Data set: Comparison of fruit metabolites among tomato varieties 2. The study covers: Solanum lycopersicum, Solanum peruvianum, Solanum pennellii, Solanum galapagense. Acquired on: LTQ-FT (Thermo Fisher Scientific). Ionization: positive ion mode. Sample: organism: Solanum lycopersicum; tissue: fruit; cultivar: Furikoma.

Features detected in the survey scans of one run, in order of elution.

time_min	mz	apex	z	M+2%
46.41	311.995	7.0e3	-	-
46.44	756.560	1.3e4	-	-
46.44	377.038	1.2e4	-	-
46.44	540.956	4.9e3	-	-
46.47	381.037	2.3e4	-	-
46.47	309.998	2.1e4	-	-
46.47	540.938	1.0e4	-	-
46.47	811.608	9.4e3	-	-
46.47	1070.857	7.3e3	-	-
46.47	143.060	4.8e3	-	-
46.50	810.382	9.0e3	-	-
46.50	378.019	6.0e3	-	-
46.56	308.001	2.2e4	-	-
46.59	810.901	2.0e4	-	-
46.59	1103.710	1.2e4	-	-
46.59	1139.618	1.1e4	1	-
46.59	818.918	1.1e4	-	-
46.59	810.436	8.8e3	-	-
46.62	1159.757	8.3e3	-	-
46.66	673.483	8.6e3	-	-
46.66	1101.662	6.5e3	-	-
46.69	235.176	8.8e3	-	-
46.69	553.263	8.3e3	-	-
46.69	759.606	6.0e3	-	-
46.77	1254.548	6.9e3	-	-
46.80	716.566	5.3e3	-	-
46.83	327.272	9.7e3	-	-
46.83	345.283	7.3e3	-	-
46.83	376.051	4.6e3	-	-
46.86	249.206	1.2e4	-	-
46.86	731.543	5.8e3	-	-
46.89	1132.748	1.1e4	-	-
46.95	382.030	1.6e4	-	-
46.95	717.544	9.9e3	-	-
46.95	611.278	7.4e3	-	-
46.95	469.347	7.2e3	-	-
46.95	236.178	5.4e3	-	-
46.98	1120.738	7.5e3	-	-
47.01	403.234	1.9e4	-	-
47.03	224.186	4.6e3	-	-
47.07	249.206	1.3e4	-	-
47.07	311.995	6.1e3	-	-
47.07	716.467	5.4e3	-	-
47.07	810.940	5.1e3	-	-
47.09	266.233	1.4e4	-	-
47.09	1125.647	5.3e3	-	-
47.09	235.155	4.5e3	-	-
47.12	309.998	2.1e4	-	-
47.12	382.030	1.4e4	-	-
47.12	726.362	1.1e4	-	-
47.12	541.618	1.0e4	-	-
47.12	719.536	8.5e3	-	-
47.12	754.542	5.9e3	-	-
47.12	610.261	5.6e3	-	-
47.12	1366.908	4.6e3	-	-
47.15	470.359	9.2e3	-	-
47.15	1139.698	7.2e3	-	-
47.18	540.939	9.6e3	3	-
47.21	716.551	1.2e4	-	-
47.24	381.036	2.0e4	-	-
47.24	249.206	1.5e4	-	-
47.24	811.402	7.6e3	-	-
47.27	308.001	2.1e4	-	-
47.27	1101.662	6.7e3	-	-
47.27	540.622	5.7e3	-	-
47.30	309.999	2.6e4	-	-
47.30	266.233	1.5e4	-	-
47.30	740.526	8.2e3	-	-
47.45	540.604	1.2e4	-	-
47.45	1159.753	9.1e3	-	-
47.45	610.187	7.4e3	-	-
47.45	1124.725	6.7e3	-	-
47.57	308.001	2.4e4	-	-
47.57	726.362	9.1e3	-	-
47.57	759.605	4.2e3	-	-
47.66	818.418	9.3e3	-	-
47.71	744.557	7.5e3	-	-
47.71	607.253	4.5e3	-	-
47.74	381.037	2.3e4	-	-
47.86	541.274	5.4e3	-	-
47.89	754.542	8.0e3	-	-
47.89	1123.720	6.7e3	-	-
47.89	540.622	6.2e3	-	-
47.92	266.233	1.5e4	-	-
47.92	747.509	1.3e4	-	-
47.92	810.437	8.3e3	-	-
47.92	772.569	6.4e3	-	-
47.95	764.534	1.6e4	-	-
47.95	609.240	6.6e3	-	-
47.98	308.001	2.1e4	-	-
47.98	382.030	1.4e4	-	-
47.98	585.453	1.2e4	-	-
47.98	235.175	6.6e3	-	-
47.98	761.582	6.4e3	-	-
47.98	378.020	5.8e3	-	-
48.01	379.043	7.1e3	-	-
48.01	1159.755	5.8e3	-	-
48.04	249.206	1.2e4	-	-
48.04	1103.708	1.1e4	-	-
48.04	784.555	9.7e3	-	-
48.04	1120.738	8.3e3	-	-
48.04	1038.486	6.8e3	-	-
48.07	611.278	6.9e3	-	-
48.07	1139.696	4.2e3	-	-
48.10	716.539	1.8e4	-	-
48.10	376.050	5.8e3	-	-
48.13	540.938	8.4e3	-	-
48.16	309.998	2.2e4	-	-
48.16	717.513	1.9e4	-	-
48.16	1253.537	1.6e4	-	-
48.16	266.233	1.4e4	-	-
48.16	1367.854	1.3e4	-	-
48.16	1126.691	1.0e4	-	-
48.16	1140.622	9.3e3	-	-
48.16	742.543	8.0e3	-	-
48.16	143.060	6.4e3	-	-
48.19	380.043	8.5e3	-	-
48.19	1125.648	7.8e3	-	-
48.25	469.347	7.5e3	-	-
48.31	382.030	1.6e4	-	-
48.31	1139.616	1.1e4	-	-
48.31	1159.755	1.1e4	-	-
48.31	818.917	9.0e3	-	-
48.31	1495.771	8.2e3	-	-
48.31	223.383	6.6e3	-	-
48.34	235.210	3.8e3	-	-
48.40	897.632	1.2e4	-	-
48.40	818.418	8.7e3	-	-
48.40	786.589	8.5e3	-	-
48.40	1123.719	6.0e3	-	-
48.43	810.604	2.2e4	-	-
48.43	1366.848	1.3e4	-	-
48.43	726.362	1.0e4	-	-
48.43	716.468	5.6e3	-	-
48.43	810.877	4.7e3	-	-
48.46	730.542	1.0e4	-	-
48.46	760.561	6.0e3	-	-
48.46	759.608	5.4e3	-	-
48.46	758.618	5.3e3	-	-
48.49	759.593	1.0e4	-	-
48.53	702.541	1.0e4	-	-
48.56	811.402	6.5e3	-	-
48.59	381.037	2.1e4	-	-
48.59	308.001	2.0e4	-	-
48.59	236.178	4.3e3	-	-
48.61	143.060	5.2e3	-	-
48.71	697.484	9.4e3	-	-
48.71	663.456	7.4e3	-	-
48.71	1142.670	6.0e3	-	-
48.74	379.034	1.2e4	-	-
48.77	1272.738	1.6e4	-	-
48.77	540.603	9.4e3	-	-
48.77	526.433	9.1e3	-	-
48.77	1123.608	7.4e3	-	-
48.77	811.402	7.3e3	-	-
48.77	1123.721	7.1e3	-	-
48.80	266.233	1.2e4	-	-
48.80	717.513	9.5e3	-	-
48.83	717.543	6.2e3	-	-
48.86	811.923	2.7e4	-	-
48.86	1271.738	1.5e4	-	-
48.86	540.939	1.1e4	-	-
48.86	380.042	7.7e3	-	-
48.86	540.957	6.7e3	-	-
48.89	610.305	5.4e3	-	-
48.92	541.283	2.1e4	-	-
48.92	673.483	1.1e4	-	-
48.92	746.566	1.1e4	-	-
48.92	610.297	9.9e3	-	-
48.92	726.362	8.2e3	-	-
48.95	702.540	9.5e3	-	-
48.95	608.270	6.1e3	-	-
48.98	810.384	8.6e3	-	-
48.98	1132.747	7.8e3	-	-
48.98	553.597	7.1e3	-	-
48.98	1101.661	6.5e3	-	-
48.98	540.622	6.0e3	-	-
48.98	469.347	6.0e3	-	-
49.02	744.557	5.0e3	-	-
49.08	309.998	1.9e4	-	-
49.08	738.492	8.6e3	-	-
49.08	1159.755	8.3e3	1	-
49.08	376.050	4.8e3	-	-
49.11	1367.857	9.5e3	-	-
49.11	143.061	8.0e3	-	-
49.11	376.023	5.1e3	-	-
49.14	540.604	1.1e4	-	-
49.14	673.483	1.0e4	-	-
49.14	1495.782	7.9e3	-	-
49.17	759.605	4.6e3	-	-
49.17	612.290	4.3e3	-	-
49.21	1140.619	4.7e3	-	-
49.24	739.513	2.3e4	-	-
49.24	759.558	1.4e4	-	-
49.24	811.609	1.4e4	-	-
49.24	540.916	5.1e3	-	-
49.24	235.124	4.6e3	-	-
49.27	382.030	1.6e4	-	-
49.27	541.618	8.5e3	-	-
49.27	235.176	8.5e3	-	-
49.27	786.591	7.1e3	-	-
49.30	359.746	9.3e3	-	-
49.33	609.312	5.6e3	-	-
49.36	553.264	9.1e3	-	-
49.39	1119.692	5.3e3	-	-
49.43	658.512	1.2e4	-	-
49.46	1103.711	8.5e3	-	-
49.49	1124.646	1.1e4	-	-
49.49	1367.857	1.1e4	-	-
49.49	540.604	1.0e4	-	-
49.49	1118.687	8.2e3	-	-
49.49	1123.722	7.6e3	-	-
49.49	810.885	6.2e3	-	-
49.56	482.407	1.4e4	-	-
49.56	718.532	7.2e3	-	-
49.56	198.186	3.9e3	-	-
49.56	235.145	3.2e3	-	-
49.59	614.486	1.6e4	-	-
49.59	936.666	1.4e4	-	-
49.59	1254.542	1.1e4	1	-
49.59	784.606	7.8e3	-	-
49.59	526.424	6.4e3	-	-
49.59	379.044	5.7e3	-	-
49.59	1102.666	4.9e3	-	-
49.62	540.604	1.1e4	-	-
49.66	266.233	1.6e4	-	-
49.66	470.359	1.1e4	-	-
49.66	810.437	8.8e3	2	-
49.66	359.752	8.5e3	-	-
49.66	757.560	7.6e3	-	-
49.69	1132.744	9.0e3	-	-
49.69	379.031	5.0e3	-	-
49.72	438.380	1.1e4	-	-
49.72	359.749	9.7e3	-	-
49.72	377.046	6.0e3	-	-
49.75	381.037	2.3e4	-	-
49.75	539.620	1.2e4	-	-
49.75	607.254	5.7e3	-	-
49.75	810.583	4.3e3	-	-
49.79	539.612	1.1e4	-	-
49.79	215.849	6.5e3	-	-
49.79	376.050	6.2e3	-	-
49.82	570.459	1.9e4	-	-
49.82	759.558	1.2e4	-	-
49.85	673.483	9.0e3	-	-
49.85	937.670	8.6e3	-	-
49.85	269.809	8.1e3	-	-
49.85	608.270	5.3e3	-	-
49.88	394.353	1.1e4	-	-
49.92	382.030	1.6e4	-	-
49.92	1253.541	1.5e4	-	-
49.92	810.437	6.3e3	-	-
49.92	812.422	6.3e3	-	-
49.92	611.277	4.2e3	-	-
49.95	757.587	1.2e4	-	-
49.95	378.020	5.4e3	-	-
49.99	818.918	1.0e4	-	-
50.02	249.206	1.2e4	-	-
50.09	526.433	1.7e4	-	-
50.09	540.939	1.1e4	3	-
50.12	810.382	7.7e3	-	-
50.15	309.998	1.8e4	-	-
50.15	999.566	1.0e4	-	-
50.15	539.621	8.9e3	-	-
50.15	1118.688	6.6e3	-	-
50.15	391.279	6.5e3	-	-
50.15	307.997	4.4e3	-	-
50.15	610.307	4.3e3	-	-
50.19	782.549	7.7e3	-	-
50.19	469.348	7.5e3	-	-
50.19	785.574	7.3e3	-	-
50.22	743.544	1.0e4	-	-
50.22	784.606	7.3e3	-	-
50.22	541.619	6.7e3	-	-
50.22	381.032	6.2e3	-	-
50.25	482.407	9.6e3	-	-
50.25	757.564	6.5e3	-	-
50.29	811.403	1.3e4	-	-
50.29	235.185	1.2e4	-	-
50.29	782.551	1.1e4	-	-
50.29	359.750	8.7e3	-	-
50.29	540.622	7.0e3	-	-
50.29	1272.746	5.7e3	-	-
50.32	540.604	1.2e4	-	-
50.35	541.285	1.6e4	-	-
50.35	553.264	7.8e3	-	-
50.35	269.808	7.4e3	-	-
50.35	810.953	4.4e3	-	-
50.39	269.812	8.3e3	-	-
50.42	376.023	6.0e3	-	-
50.42	784.620	5.5e3	-	-
50.42	609.312	5.4e3	-	-
50.42	611.278	4.9e3	-	-
50.45	438.381	1.1e4	-	-
50.45	796.554	9.3e3	-	-
50.49	818.418	1.0e4	-	-
50.49	429.374	8.9e3	-	-
50.49	427.395	8.1e3	-	-
50.49	359.745	7.9e3	-	-
50.52	1102.671	3.4e3	-	-
50.58	790.563	1.2e4	-	-
50.58	756.560	1.1e4	-	-
50.58	1120.737	8.9e3	-	-
50.58	311.996	8.2e3	-	-
50.62	1254.547	8.5e3	-	-
50.62	378.020	5.1e3	-	-
50.65	539.619	9.8e3	-	-
50.68	810.381	5.8e3	-	-
50.78	540.939	1.1e4	-	-
50.78	359.743	1.1e4	-	-
50.78	810.438	9.2e3	-	-
50.81	1139.699	6.0e3	-	-
50.84	308.001	2.1e4	-	-
50.84	758.541	1.1e4	-	-
50.84	377.047	7.2e3	-	-
50.88	810.606	2.6e4	-	-
50.94	742.544	3.4e4	-	-
50.94	541.283	2.4e4	-	-
50.94	730.543	2.0e4	-	-
50.94	697.485	1.6e4	-	-
50.94	266.233	1.5e4	-	-
50.94	783.555	1.4e4	-	-
50.94	1123.719	9.7e3	-	-
50.94	1139.617	8.7e3	-	-
50.94	235.176	8.0e3	-	-
50.94	609.240	7.3e3	-	-
50.94	1101.658	6.6e3	-	-
50.94	307.996	4.4e3	-	-
50.97	759.558	1.0e4	-	-
50.97	785.558	6.2e3	-	-
50.97	382.025	4.9e3	-	-
51.00	610.297	9.9e3	-	-
51.00	717.531	8.2e3	-	-
51.00	541.618	7.9e3	-	-
51.00	309.994	5.0e3	-	-
51.04	309.998	1.9e4	-	-
51.04	382.030	1.5e4	-	-
51.07	731.545	8.9e3	-	-
51.10	786.594	9.7e3	-	-
51.10	610.306	7.2e3	-	-
51.13	787.612	1.4e4	-	-
51.13	818.417	5.7e3	-	-
51.22	249.206	1.3e4	-	-
51.22	377.038	1.3e4	-	-
51.22	1123.643	6.6e3	-	-
51.22	1123.726	4.6e3	-	-
51.25	743.546	1.4e4	-	-
51.25	540.604	1.3e4	-	-
51.25	785.575	1.1e4	-	-
51.25	1390.787	4.9e3	-	-
51.31	818.919	9.1e3	-	-
51.31	1103.710	8.9e3	-	-
51.37	1132.743	6.2e3	-	-
51.40	784.620	6.5e3	-	-
51.40	376.153	3.2e3	-	-
51.43	541.617	6.9e3	-	-
51.46	469.348	6.6e3	-	-
51.46	540.604	6.4e3	-	-
51.46	610.263	6.3e3	-	-
51.46	811.403	5.8e3	-	-
51.46	541.274	4.8e3	-	-
51.49	308.001	1.8e4	-	-
51.49	784.604	1.2e4	-	-
51.52	1159.758	8.6e3	-	-
51.58	309.999	1.9e4	-	-
51.58	784.558	1.2e4	-	-
51.61	611.274	6.2e3	-	-
51.67	782.589	3.0e4	-	-
51.67	540.939	9.0e3	-	-
51.67	781.526	5.8e3	-	-
51.74	1094.865	9.0e3	-	-
51.74	1139.615	6.3e3	-	-
51.77	381.037	2.1e4	-	-
51.77	758.555	1.2e4	-	-
51.77	311.995	9.4e3	-	-
51.77	1118.687	7.5e3	1	-
51.77	780.517	5.7e3	-	-
51.80	382.030	1.4e4	-	-
51.80	378.020	8.5e3	-	-
51.83	309.999	2.0e4	-	-
51.83	782.603	1.2e4	-	-
51.83	410.763	1.0e4	-	-
51.83	540.604	9.7e3	-	-
51.85	777.556	1.4e4	-	-
51.85	377.033	3.6e3	-	-
51.89	376.050	6.0e3	-	-
51.89	235.176	5.8e3	-	-
51.92	381.032	4.9e3	-	-
51.94	380.037	1.0e4	-	-
51.98	615.501	2.5e4	1	-
51.98	956.636	1.6e4	1	-
51.98	810.381	7.8e3	-	-
51.98	379.030	3.5e3	-	-
52.01	540.604	9.2e3	-	-
52.01	782.506	4.6e3	-	-
52.06	758.591	5.3e3	-	-
52.10	541.618	8.0e3	-	-
52.10	1388.842	6.2e3	-	-
52.16	783.592	1.5e4	-	-
52.19	609.312	7.2e3	-	-
